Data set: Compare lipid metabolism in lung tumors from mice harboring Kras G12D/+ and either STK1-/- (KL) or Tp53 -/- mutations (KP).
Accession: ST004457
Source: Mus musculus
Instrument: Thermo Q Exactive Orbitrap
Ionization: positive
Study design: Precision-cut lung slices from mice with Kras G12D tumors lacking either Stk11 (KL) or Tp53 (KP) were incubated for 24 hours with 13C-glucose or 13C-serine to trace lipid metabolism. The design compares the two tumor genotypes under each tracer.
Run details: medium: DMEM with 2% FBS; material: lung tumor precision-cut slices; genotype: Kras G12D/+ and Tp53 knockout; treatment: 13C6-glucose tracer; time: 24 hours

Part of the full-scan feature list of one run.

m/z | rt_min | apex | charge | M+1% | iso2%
258.110 | 1.56 | 9.5e7 | 1 | 9 | 1
261.119 | 1.56 | 5.5e7 | 1 | 5 | 1
515.007 | 1.73 | 1.0e7 | - | - | -
268.998 | 1.75 | 4.8e7 | - | - | -
283.102 | 1.75 | 3.9e7 | - | - | -
433.004 | 1.75 | 1.4e7 | - | - | -
280.092 | 1.78 | 7.3e7 | - | - | -
296.066 | 1.78 | 5.8e7 | - | - | -
299.076 | 1.78 | 3.0e7 | - | - | -
284.972 | 1.81 | 1.6e7 | 1 | 6 | 1
378.212 | 5.07 | 1.1e7 | 1 | 19 | 2
365.277 | 5.62 | 1.6e7 | 1 | 20 | 3
343.295 | 5.66 | 1.8e8 | 1 | 21 | 2
301.285 | 5.85 | 3.1e7 | 1 | 18 | 1
285.290 | 5.91 | 7.9e6 | 1 | 18 | 2
275.258 | 5.94 | 9.8e6 | 1 | 17 | 1
416.267 | 5.95 | 9.3e6 | 1 | 18 | 4
468.389 | 5.95 | 9.1e6 | 1 | 25 | 4
460.293 | 5.96 | 1.4e7 | 1 | 20 | 4
319.284 | 5.96 | 1.3e7 | 1 | 21 | 1
336.310 | 5.96 | 1.2e7 | 1 | 20 | 1
380.336 | 5.96 | 1.1e7 | 1 | 21 | 2
424.363 | 5.96 | 1.0e7 | 1 | 24 | 3
504.319 | 5.96 | 8.2e6 | 1 | 24 | 4
399.250 | 6.22 | 3.6e7 | 1 | 20 | 2
267.172 | 6.22 | 2.1e7 | 1 | 13 | 1
372.310 | 6.27 | 1.4e7 | 1 | 22 | 4
468.308 | 6.29 | 1.3e7 | 1 | 24 | 6
596.355 | 6.33 | 1.8e7 | 1 | 30 | 6
371.326 | 6.38 | 1.0e8 | 1 | 23 | 2
610.371 | 6.38 | 2.7e7 | 1 | 32 | 6
268.263 | 6.38 | 1.1e7 | 1 | 17 | 2
393.308 | 6.38 | 8.3e6 | 1 | 23 | 3
468.308 | 6.48 | 4.0e7 | 1 | 25 | 6
471.318 | 6.48 | 8.8e6 | 1 | 29 | 14
555.292 | 6.49 | 8.1e6 | 1 | 27 | 6
638.402 | 6.52 | 1.9e7 | 1 | 36 | 8
398.326 | 6.55 | 1.2e7 | 1 | 26 | 3
332.331 | 6.62 | 1.2e7 | 1 | 25 | 3
329.316 | 6.66 | 1.7e7 | 1 | 20 | 2
494.324 | 6.74 | 4.9e7 | 1 | 27 | 5
497.333 | 6.74 | 9.1e6 | 1 | 23 | 4
666.433 | 6.76 | 7.5e7 | 1 | 36 | 8
688.415 | 6.76 | 1.7e7 | 1 | 36 | 8
424.342 | 6.83 | 2.0e7 | 1 | 27 | 4
520.339 | 6.84 | 1.7e7 | 1 | 29 | 6
523.349 | 6.84 | 9.2e6 | 1 | 23 | 4
544.339 | 6.87 | 1.4e7 | 1 | 31 | 6
487.355 | 6.89 | 1.5e7 | 1 | 25 | 3
502.292 | 6.96 | 1.2e7 | 1 | 28 | 4
568.339 | 7.02 | 1.8e7 | 1 | 33 | 6
520.339 | 7.03 | 4.6e7 | 1 | 30 | 7
544.339 | 7.03 | 4.3e7 | 1 | 30 | 6
523.349 | 7.03 | 2.2e7 | 1 | 26 | 5
547.349 | 7.03 | 1.1e7 | 1 | 26 | 5
526.292 | 7.11 | 1.5e7 | 1 | 29 | -
400.342 | 7.11 | 1.7e8 | 1 | 25 | 4
478.292 | 7.11 | 9.9e6 | 1 | 25 | 3
502.292 | 7.12 | 3.9e7 | 1 | 28 | 5
499.349 | 7.13 | 2.6e7 | 1 | 23 | 5
496.339 | 7.14 | 1.4e8 | 1 | 26 | 5
518.321 | 7.14 | 1.3e7 | 1 | 25 | 4
346.273 | 7.25 | 1.5e7 | 1 | 24 | 2
580.360 | 7.25 | 9.4e6 | 1 | 30 | 5
594.376 | 7.26 | 1.7e7 | 1 | 33 | 6
399.358 | 7.26 | 8.6e6 | 1 | 24 | 3
583.323 | 7.29 | 1.2e7 | 1 | 29 | 7
496.340 | 7.34 | 5.3e8 | 1 | 27 | 5
499.348 | 7.34 | 9.6e7 | 1 | 23 | 4
518.321 | 7.37 | 3.6e7 | 1 | 28 | 5
426.357 | 7.38 | 4.0e7 | 1 | 28 | 4
522.355 | 7.39 | 7.9e6 | 1 | 31 | 6
622.407 | 7.43 | 1.5e7 | 1 | 34 | 6
454.292 | 7.44 | 3.3e7 | 1 | 24 | 4
522.355 | 7.58 | 3.3e7 | 1 | 28 | 6
525.365 | 7.58 | 1.3e7 | 1 | 24 | 5
638.438 | 7.59 | 1.7e7 | 1 | 36 | 7
480.308 | 7.68 | 1.7e7 | 1 | 25 | 4
650.438 | 7.69 | 4.2e7 | 1 | 37 | 8
420.331 | 7.70 | 2.8e7 | 1 | 24 | 3
704.446 | 7.70 | 1.5e7 | 1 | 36 | 8
480.345 | 7.80 | 5.8e7 | 1 | 27 | -
502.326 | 7.80 | 1.1e7 | 1 | 27 | 3
482.359 | 7.82 | 3.0e7 | 1 | 25 | 4
515.386 | 7.82 | 2.7e7 | 1 | 27 | 5
473.339 | 7.91 | 9.1e6 | 1 | 24 | 3
438.298 | 7.92 | 7.3e7 | 1 | 24 | 2
440.312 | 7.92 | 1.1e7 | 1 | 23 | 3
524.371 | 8.09 | 1.2e7 | 1 | 30 | 6
637.305 | 8.12 | 1.0e8 | 1 | 36 | 8
654.331 | 8.12 | 8.0e7 | 1 | 37 | 8
659.286 | 8.12 | 9.9e6 | 1 | 36 | 7
524.371 | 8.31 | 8.8e7 | 1 | 30 | 7
527.380 | 8.31 | 2.2e7 | 1 | 26 | 8
546.353 | 8.31 | 1.9e7 | 1 | 30 | 6
518.369 | 8.42 | 1.3e7 | 1 | 31 | 5
543.418 | 8.79 | 1.4e7 | 1 | 30 | 5
771.645 | 9.23 | 8.4e6 | 1 | 50 | 12
510.451 | 10.09 | 9.6e6 | 1 | 35 | -
675.675 | 10.30 | 1.7e8 | 1 | 50 | 12
